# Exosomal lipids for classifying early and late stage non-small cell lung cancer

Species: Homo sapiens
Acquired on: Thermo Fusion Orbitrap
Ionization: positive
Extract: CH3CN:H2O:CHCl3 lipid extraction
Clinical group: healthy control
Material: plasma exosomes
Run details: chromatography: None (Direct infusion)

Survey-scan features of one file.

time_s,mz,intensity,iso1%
183,200.062,1.1e3,-
183,1489.943,4.5e2,-
189,189.070,3.8e3,19
189,192.093,9.7e2,-
189,218.073,5.0e2,-
189,219.080,4.8e2,-
189,202.104,2.6e2,-
195,205.092,1.3e3,-
195,202.081,1.1e3,-
195,214.065,1.0e3,-
201,202.076,2.1e3,-
201,202.080,1.3e3,-
218,810.557,1.8e6,47
218,427.378,9.7e5,-
218,902.815,9.6e5,-
218,854.584,9.1e5,-
218,419.316,6.9e5,-
218,444.405,6.0e5,-
218,726.573,4.7e5,-
218,812.613,4.2e5,-
218,770.599,3.0e5,-
223,548.504,3.5e6,37
223,647.459,3.1e6,44
223,761.588,1.1e6,-
223,503.324,9.4e5,-
223,475.415,2.1e5,-
223,553.459,1.9e5,-
229,491.796,1.8e5,-
229,537.165,1.7e5,-
229,361.327,1.5e5,-
229,371.316,1.4e5,-
234,1057.916,3.1e5,-
234,584.473,2.7e5,-
234,747.629,2.0e5,-
234,428.254,1.6e5,-
234,372.101,1.5e5,-
239,850.786,5.4e5,-
239,1055.900,2.5e5,73
239,533.457,2.3e5,-
239,580.494,2.3e5,-
239,491.410,2.2e5,-
239,702.413,1.3e5,-
250,301.205,1.9e5,-
250,446.120,1.8e5,-
250,470.296,1.8e5,-
250,593.489,1.6e5,-
250,420.276,1.6e5,-
255,417.218,3.5e5,-
255,550.511,2.5e5,-
255,1058.919,2.3e5,-
255,737.546,2.1e5,-
255,236.173,1.9e5,-
255,699.502,1.4e5,-
255,521.343,1.3e5,-
261,563.467,1.7e5,-
261,862.786,1.7e5,-
261,834.601,1.6e5,-
261,640.393,1.5e5,-
261,568.406,1.4e5,-
266,732.554,1.9e5,-
266,460.269,1.4e5,-
277,318.218,1.9e5,-
282,549.304,1.9e5,-
288,389.254,2.5e5,-
288,646.401,2.4e5,-
288,428.255,2.1e5,-
288,504.280,2.0e5,-
288,545.456,1.6e5,-
293,850.786,6.7e5,-
293,904.832,3.6e5,-
293,766.580,2.9e5,-
293,256.263,2.2e5,-
293,586.378,2.1e5,-
293,299.162,1.9e5,-
293,821.742,1.6e5,-
293,556.367,1.6e5,-
293,207.174,1.4e5,-
298,786.601,4.3e6,-
298,874.786,2.8e6,-
298,503.325,1.2e6,-
298,742.574,2.6e5,-
298,605.372,2.3e5,-
298,671.471,2.0e5,-
298,690.427,2.0e5,-
298,844.739,1.8e5,-
298,249.183,1.8e5,-
304,812.616,4.6e5,-
304,417.218,4.0e5,-
304,476.395,2.2e5,-
304,284.258,2.0e5,-
304,516.332,2.0e5,-
304,780.459,1.9e5,-
304,459.298,1.8e5,-
304,806.584,1.8e5,-
304,355.368,1.8e5,-
304,284.295,1.7e5,-
304,698.541,1.7e5,-
304,717.404,1.7e5,-
304,568.367,1.5e5,-
315,514.322,2.7e5,-
